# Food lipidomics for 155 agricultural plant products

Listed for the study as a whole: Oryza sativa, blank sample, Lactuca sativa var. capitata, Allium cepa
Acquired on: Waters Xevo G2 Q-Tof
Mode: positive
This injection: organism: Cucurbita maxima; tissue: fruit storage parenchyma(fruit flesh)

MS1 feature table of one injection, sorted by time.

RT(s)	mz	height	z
441	1049.918	4.5e2	1
441	338.343	4.4e2	-
442	923.767	1.6e3	-
442	541.477	1.2e3	-
442	725.694	8.9e2	-
442	985.844	7.3e2	-
442	946.863	5.6e2	-
442	392.284	5.6e2	-
442	207.161	3.9e2	-
442	983.835	3.1e2	-
442	1035.889	3.0e2	-
442	786.601	7.3e2	-
442	724.671	4.5e2	-
442	691.602	4.4e2	-
442	690.519	4.2e2	-
442	573.490	3.7e2	-
442	716.510	3.5e2	-
442	279.156	2.9e2	-
443	962.815	1.0e3	-
443	911.787	7.6e2	-
443	1046.907	3.5e2	-
443	997.813	3.1e2	-
443	789.637	2.9e2	-
444	949.789	8.0e2	-
444	986.858	6.2e2	-
444	785.587	5.1e2	-
444	907.813	4.6e2	-
444	976.827	3.3e2	-
444	688.489	1.2e3	-
444	907.760	8.6e2	-
444	1038.860	5.4e2	-
444	542.490	4.6e2	-
444	1039.835	4.4e2	-
444	950.810	3.3e2	-
445	961.810	1.3e3	-
445	960.776	1.3e3	-
445	906.783	9.3e2	-
445	1022.835	8.4e2	-
445	915.794	8.1e2	-
445	948.778	7.6e2	-
445	1008.812	6.0e2	-
445	209.079	3.8e2	-
445	937.826	9.2e2	-
445	906.753	7.1e2	-
445	963.789	5.3e2	-
445	966.781	4.8e2	1
445	710.479	4.7e2	-
445	908.775	4.5e2	-
445	977.841	3.0e2	-
446	855.742	7.7e2	1
446	899.692	3.4e2	-
446	978.860	3.3e2	-
446	1010.814	2.9e2	-
446	913.677	6.6e2	-
446	864.767	5.8e2	-
446	896.768	4.9e2	-
446	167.034	4.8e2	-
447	962.787	9.4e2	-
447	149.023	9.1e2	-
447	538.442	8.9e2	-
447	789.651	6.0e2	-
447	573.481	5.8e2	-
447	884.769	5.7e2	-
447	986.810	4.1e2	-
447	171.152	2.9e2	-
448	427.378	4.4e2	-
448	965.754	3.8e2	-
448	787.603	3.7e2	-
448	857.748	3.5e2	-
448	973.814	9.4e2	-
448	1048.881	5.8e2	-
448	714.495	3.7e2	-
449	882.720	6.0e2	-
449	575.504	4.1e2	-
449	921.831	4.0e2	-
449	782.561	3.5e2	-
449	854.726	6.9e2	-
449	974.799	6.1e2	-
449	874.759	5.8e2	-
449	972.815	5.8e2	-
449	540.472	5.4e2	-
449	190.960	4.7e2	-
449	784.576	4.3e2	-
449	931.808	1.1e3	-
449	1144.909	1.1e3	-
449	535.431	7.4e2	-
449	710.460	6.5e2	-
449	884.708	4.7e2	-
449	279.159	4.1e2	-
449	951.781	4.0e2	-
450	963.845	6.1e2	1
450	974.841	5.4e2	-
450	987.811	5.2e2	-
450	535.421	4.9e2	-
450	922.749	4.8e2	1
450	716.525	4.0e2	-
450	990.819	3.3e2	-
450	1155.939	3.3e2	-
450	964.777	2.9e2	-
450	170.128	1.1e3	-
450	882.752	1.0e3	-
450	961.839	9.4e2	-
450	880.735	5.2e2	-
450	902.773	3.8e2	-
450	911.735	2.8e2	-
451	908.731	6.9e2	-
451	739.704	4.8e2	-
451	949.778	4.5e2	-
451	1000.809	4.3e2	-
451	883.781	4.0e2	-
451	671.463	3.8e2	-
451	1068.879	3.5e2	-
451	938.716	3.3e2	-
452	881.758	1.0e3	-
452	922.731	6.8e2	-
452	921.750	6.6e2	-
452	1001.846	3.6e2	-
452	758.582	3.3e2	-
452	712.486	6.0e2	-
452	760.590	5.4e2	-
452	910.754	5.0e2	-
452	842.728	4.6e2	-
452	190.955	3.8e2	-
452	1154.926	3.5e2	-
452	903.767	3.4e2	-
453	842.718	7.1e2	-
453	906.777	3.1e2	-
453	986.843	8.6e2	-
453	1000.849	4.2e2	-
453	938.826	3.3e2	-
453	914.786	2.9e2	-
454	919.794	9.0e2	-
454	925.795	6.3e2	-
454	904.808	4.5e2	-
454	1092.905	4.1e2	-
454	613.567	3.1e2	-
454	943.802	1.0e3	-
454	690.513	8.9e2	-
454	843.727	3.7e2	-
455	631.589	6.3e2	-
455	947.812	5.5e2	-
455	1170.921	5.4e2	-
455	129.104	4.5e2	-
455	852.699	3.7e2	-
455	920.810	8.4e2	-
455	984.869	6.1e2	-
455	892.763	9.9e2	-
455	1170.904	7.6e2	1
455	793.614	5.9e2	-
455	689.472	4.1e2	-
455	971.837	3.1e2	-
455	1022.838	2.9e2	-
456	630.580	1.3e3	-
456	822.660	3.3e2	-
456	932.787	3.0e2	-
456	758.541	2.9e2	-
456	149.933	7.3e2	-
456	207.155	3.7e2	-
456	1048.884	3.5e2	-
456	851.698	3.5e2	-
456	392.285	3.2e2	-
456	927.785	3.2e2	-
456	754.680	1.0e3	1
456	188.957	8.5e2	-
456	1016.869	3.2e2	-
456	761.595	2.8e2	-
457	928.794	8.4e2	1
457	988.859	3.9e2	-
457	921.806	6.4e2	-
457	958.793	5.6e2	-
457	792.708	5.6e2	-
457	760.577	5.5e2	-
457	710.473	5.2e2	-
457	984.849	5.1e2	-
458	147.931	1.1e3	-
458	943.784	6.0e2	-
458	889.663	5.3e2	-
458	1003.851	5.2e2	-
458	539.457	4.6e2	-
458	784.599	3.9e2	-
459	873.697	1.3e3	-
459	866.783	8.4e2	-
459	882.758	8.4e2	-
459	974.826	7.1e2	-
459	964.840	5.8e2	-
459	998.811	3.1e2	-
460	538.421	1.1e3	-
460	444.369	6.0e2	1
460	998.857	5.1e2	1
460	921.849	4.1e2	-
460	924.789	3.6e2	-
460	693.444	3.4e2	-
461	916.704	5.7e2	-
461	983.790	4.3e2	-
462	938.805	1.2e3	-
462	964.796	8.8e2	-
462	908.783	8.7e2	-
462	922.765	6.5e2	-
462	950.782	5.7e2	1
462	954.805	4.0e2	-
463	959.846	1.3e3	-
463	947.855	1.1e3	1
463	915.687	1.1e3	-
463	1010.838	9.6e2	-
463	933.813	8.7e2	-
463	930.791	5.8e2	-
463	972.824	5.6e2	-
464	923.780	7.6e2	-
464	1156.933	3.0e2	1
465	856.743	1.5e3	-
465	884.733	1.3e3	-
465	989.864	7.7e2	-
465	988.839	4.9e2	-
465	931.821	4.9e2	-
465	671.467	4.3e2	-
466	851.673	7.9e2	-
466	758.580	7.0e2	-
466	782.582	4.6e2	-
466	886.748	8.2e2	-
466	961.867	4.5e2	-
466	913.745	4.5e2	-
466	995.320	4.1e2	-
466	902.773	3.5e2	-
466	967.796	2.8e2	-
466	944.833	2.8e2	-
467	857.748	7.8e2	-
467	1021.834	4.3e2	-
467	885.710	3.5e2	-
467	878.692	2.9e2	-
467	818.725	6.7e2	-
467	913.768	6.6e2	-
467	786.588	6.4e2	-
467	279.158	6.3e2	-
467	575.505	3.4e2	-
467	989.836	2.9e2	-
468	959.839	1.5e3	-
468	690.505	8.9e2	-
468	880.725	8.5e2	-
468	167.035	6.7e2	-
468	780.704	6.1e2	-
468	953.780	5.3e2	-
468	852.689	5.2e2	-
468	934.813	5.2e2	-
468	994.329	4.5e2	-
468	806.679	3.8e2	-
468	904.776	3.7e2	1
468	949.806	3.3e2	-
468	850.689	7.9e2	-
468	988.855	7.7e2	-
468	935.795	7.4e2	-
468	689.497	5.6e2	-
468	961.824	4.6e2	-
468	784.579	4.2e2	-
468	780.552	2.9e2	-
468	885.760	1.3e3	-
468	188.956	7.3e2	-
468	923.768	6.4e2	-
468	942.839	4.6e2	-
468	884.711	4.4e2	-
468	1029.873	3.5e2	-
468	782.728	2.9e2	-
468	881.724	5.7e2	-
468	338.338	4.1e2	-
468	1148.880	3.6e2	-
469	856.509	6.8e2	-
469	769.721	3.5e2	-
469	984.834	3.4e2	-
469	392.278	3.2e2	-
469	786.599	5.7e2	-
469	710.498	4.3e2	-
469	976.848	3.4e2	-
469	190.957	9.9e2	-
469	750.618	5.1e2	-
469	931.811	3.2e2	-
469	870.777	1.3e3	-
469	942.802	1.1e3	1
469	885.735	1.0e3	-
469	882.772	7.8e2	-
469	749.631	5.4e2	-
469	989.859	5.1e2	-
469	914.779	4.0e2	-
469	821.644	3.8e2	-
469	849.677	3.4e2	-
469	974.848	3.2e2	-
469	808.687	3.2e2	-
470	960.829	1.3e3	-
470	714.494	7.8e2	-
470	789.635	7.3e2	-
470	972.840	7.1e2	-
470	392.287	5.9e2	-
470	710.475	5.3e2	-
470	868.735	4.1e2	-
470	951.799	3.3e2	-
470	806.723	7.6e2	-
470	943.821	7.2e2	-
470	856.542	5.6e2	-
470	199.172	3.9e2	-
470	691.512	3.5e2	-
470	717.512	3.2e2	-
470	857.494	9.3e2	-
470	149.024	8.1e2	-
470	947.775	3.9e2	-
471	209.083	3.5e2	-
471	149.931	9.1e2	-
471	750.631	8.4e2	1
471	188.960	7.5e2	-
471	769.685	6.7e2	-
471	769.641	5.3e2	-
471	973.875	2.9e2	-
471	688.491	1.1e3	-
471	749.620	8.3e2	-
471	1173.940	7.1e2	-
471	930.819	7.0e2	-
471	644.590	6.9e2	-
471	961.819	6.7e2	-
471	693.440	2.9e2	-
472	851.709	4.3e2	-
472	933.826	3.4e2	-
472	961.853	3.4e2	-
472	960.865	3.3e2	-
472	1146.879	6.2e2	-
472	789.651	4.7e2	-
473	768.715	1.1e3	-
473	689.489	6.2e2	-
473	171.151	3.7e2	-
473	790.664	3.2e2	-
473	149.934	5.4e2	-
473	712.493	4.8e2	-
473	129.103	4.2e2	-
474	918.817	1.1e3	-
474	874.749	9.6e2	-
474	941.784	6.9e2	-
474	958.803	6.4e2	-
474	927.815	5.8e2	1
474	891.695	1.5e3	1
474	1000.852	1.1e3	1
474	941.799	1.0e3	-
474	927.798	9.0e2	1
474	973.834	7.7e2	-
474	961.623	4.4e2	-
474	853.726	4.3e2	-
474	716.533	3.2e2	-
474	893.723	2.9e2	-
476	944.813	1.5e3	1
476	575.503	7.6e2	-
476	970.801	7.5e2	-
476	877.733	6.0e2	-
476	972.823	5.2e2	-
476	711.475	3.4e2	-
477	881.754	4.1e2	-
477	758.576	3.0e2	-
478	910.781	1.5e3	-
478	984.816	1.1e3	1
478	1027.872	8.8e2	1
478	952.797	8.1e2	-
478	795.715	6.8e2	-
478	710.481	6.2e2	-
478	987.640	5.5e2	-
478	985.639	5.3e2	-
478	832.754	3.4e2	-
480	966.811	1.4e3	-
480	794.725	1.0e3	-
480	1013.875	1.0e3	1
480	149.022	8.7e2	-
480	888.773	8.2e2	-
480	879.746	4.7e2	-
480	998.829	3.9e2	-
480	981.839	3.3e2	-
481	786.586	8.8e2	1
481	990.877	6.5e2	-
481	832.738	6.0e2	-
481	279.159	5.3e2	-
481	971.795	4.5e2	-
482	699.629	9.6e2	-
482	760.571	8.3e2	-
482	990.856	6.7e2	1
483	957.815	5.1e2	-
483	789.666	4.6e2	-
483	641.586	1.5e3	1
483	700.650	7.1e2	-
483	207.151	4.5e2	-
483	167.036	4.1e2	-
484	820.735	1.6e3	1
484	391.281	1.5e3	-
484	914.787	1.5e3	1
484	924.787	6.0e2	-
484	688.476	5.5e2	-
484	956.815	4.3e2	-
484	714.484	3.8e2	-
484	1000.850	3.8e2	-
484	1285.993	3.4e2	-
484	952.777	3.0e2	-
484	700.633	5.8e2	-
484	689.491	4.4e2	-
485	948.860	6.4e2	-
485	169.130	2.9e2	-
485	782.735	9.0e2	-
485	712.485	7.4e2	-
485	671.464	5.0e2	-
485	693.443	4.0e2	-
